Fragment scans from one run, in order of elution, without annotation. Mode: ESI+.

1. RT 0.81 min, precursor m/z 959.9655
#peak_mz;Height
344.324;184
418.930;196
537.729;188
614.883;208
674.928;192
689.832;196
729.778;177
730.568;196
735.945;165
760.535;192
767.860;227
793.073;173
801.572;204
959.961;1000

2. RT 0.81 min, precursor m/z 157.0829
#peak_mz;Height
100.123;167
110.072;400
112.084;219
113.022;229
116.036;262
117.941;195
120.979;271
129.089;271
138.926;262
138.968;243
157.083;1000

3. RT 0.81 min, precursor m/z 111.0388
#peak_mz;Height
90.524;1000
98.513;932
98.530;127
99.012;593
99.337;356
99.532;644
100.741;144
108.515;568

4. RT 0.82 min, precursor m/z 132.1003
#peak_mz;Height
86.096;852
88.023;624
97.030;901
99.015;535
100.012;544
111.021;564
111.038;436
113.962;940
114.968;664
116.066;465
120.043;664
132.103;1000

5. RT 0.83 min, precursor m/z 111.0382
#peak_mz;Height
79.018;384
87.003;1000
88.023;696
89.956;420
96.007;571
97.026;447
99.012;428
100.032;116
109.036;589

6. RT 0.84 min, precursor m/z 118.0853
#peak_mz;Height
100.950;295
118.086;1000

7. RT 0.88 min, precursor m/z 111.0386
#peak_mz;Height
87.005;646
88.023;829
90.007;854
96.007;1000
99.016;805
111.035;792

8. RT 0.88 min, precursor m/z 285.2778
#peak_mz;Height
89.063;955
97.068;702
102.994;686
113.144;955
131.103;552
157.015;791
159.037;1000
187.164;671
190.975;791
205.174;717
211.105;612
225.185;642
232.917;612
243.226;985

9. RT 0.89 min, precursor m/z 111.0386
#peak_mz;Height
77.998;526
79.020;595
87.003;1000
96.011;638
97.011;483
97.030;724
99.012;448

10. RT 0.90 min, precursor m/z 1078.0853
#peak_mz;Height
157.083;1000
158.087;170
159.084;97
357.096;77
381.011;103
476.389;69
713.999;95
803.649;108
823.791;107
844.824;67
892.881;103
971.830;79
1031.857;89
1056.944;79

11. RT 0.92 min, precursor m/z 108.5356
#peak_mz;Height
86.007;933
87.005;1000
90.945;733
96.007;667

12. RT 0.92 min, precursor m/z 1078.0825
#peak_mz;Height
157.082;1000
158.086;217
167.796;81
247.091;119
339.988;63
490.718;73
617.197;88
717.414;80
719.844;71
731.405;102
750.665;70
812.963;68
859.827;107
1028.948;104

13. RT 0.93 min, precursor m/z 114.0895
#peak_mz;Height
103.511;512
111.703;48
114.092;1000

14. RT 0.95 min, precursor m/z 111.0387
#peak_mz;Height
75.980;464
87.005;1000
88.002;738
88.021;333
91.028;726
93.031;631
96.009;798
96.079;464
97.029;857
99.010;917

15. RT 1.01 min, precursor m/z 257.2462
#peak_mz;Height
81.072;403
99.040;358
113.058;560
124.962;276
129.087;381
143.068;515
147.079;187
150.132;455
197.033;261
226.054;336
233.120;470
239.146;381
252.925;418
257.244;1000

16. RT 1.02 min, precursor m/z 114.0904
#peak_mz;Height
92.059;379
95.051;409
114.094;1000

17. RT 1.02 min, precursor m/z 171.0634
#peak_mz;Height
129.944;735
131.080;618
131.109;500
148.975;485
152.961;1000
159.016;912

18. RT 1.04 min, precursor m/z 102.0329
#peak_mz;Height
78.946;133
88.022;1000
97.025;474
98.030;148

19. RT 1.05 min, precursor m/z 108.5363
#peak_mz;Height
87.003;1000
88.030;536
91.127;65
98.008;80
99.099;109
105.013;355

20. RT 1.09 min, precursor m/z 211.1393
#peak_mz;Height
97.097;731
112.050;885
125.987;782
130.085;654
153.065;897
154.062;769
157.010;897
175.094;1000
176.969;705
193.121;769
194.943;769
195.120;859
208.970;808
211.143;641

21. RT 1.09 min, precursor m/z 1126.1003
#peak_mz;Height
157.080;249
188.071;1000
205.096;373
227.077;292
228.118;232
723.049;308
876.798;216
915.550;238
921.988;562
922.997;222
943.978;216
962.884;292
977.155;303
996.872;238

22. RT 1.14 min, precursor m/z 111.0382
#peak_mz;Height
87.002;962
88.023;888
89.973;700
96.008;1000
99.010;800
99.934;288
109.038;612
111.042;763

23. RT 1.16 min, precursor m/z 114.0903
#peak_mz;Height
97.066;223
114.091;1000

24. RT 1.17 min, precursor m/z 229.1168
#peak_mz;Height
84.044;394
84.086;387
115.082;401
116.068;317
155.108;472
159.976;331
169.049;366
181.981;317
183.109;676
183.144;408
186.949;289
204.971;408
205.134;444
229.116;1000

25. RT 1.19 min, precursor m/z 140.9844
#peak_mz;Height
82.024;1000
83.033;543
97.969;619
116.000;429
116.964;505
117.963;352
118.958;410
121.965;419
123.043;543
123.971;248
126.970;514

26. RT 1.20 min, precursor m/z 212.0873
#peak_mz;Height
84.957;438
113.960;383
121.106;516
130.090;523
151.110;391
161.051;406
167.065;586
174.944;547
183.112;477
190.052;562
190.955;453
194.943;469
195.117;852
212.087;1000

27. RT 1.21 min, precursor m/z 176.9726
#peak_mz;Height
97.064;412
101.062;728
105.033;377
113.961;474
118.084;430
125.001;1000
128.951;412
131.971;421
135.063;360
141.960;404
152.988;509
158.000;842
158.958;412
159.969;772

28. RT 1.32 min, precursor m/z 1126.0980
#peak_mz;Height
188.071;303
189.087;211
205.097;1000
308.986;191
375.398;211
434.957;215
677.973;331
778.839;195
850.915;223
872.794;187
922.008;187
923.012;259
996.333;203
1075.296;191

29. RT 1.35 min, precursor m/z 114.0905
#peak_mz;Height
99.898;35
114.091;1000

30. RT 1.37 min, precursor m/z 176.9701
#peak_mz;Height
97.965;569
106.991;560
107.085;431
117.840;679
117.937;459
130.085;697
131.970;459
141.085;523
141.957;413
146.954;486
153.954;431
158.958;578
159.969;1000
176.971;890

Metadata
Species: Homo sapiens
Mass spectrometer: maXis
Treatment: personal products before study
Material: skin swab, Foot
Time: week 0
Clinical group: healthy
Method: C18 positive ESI, maXis Q-TOF
Study: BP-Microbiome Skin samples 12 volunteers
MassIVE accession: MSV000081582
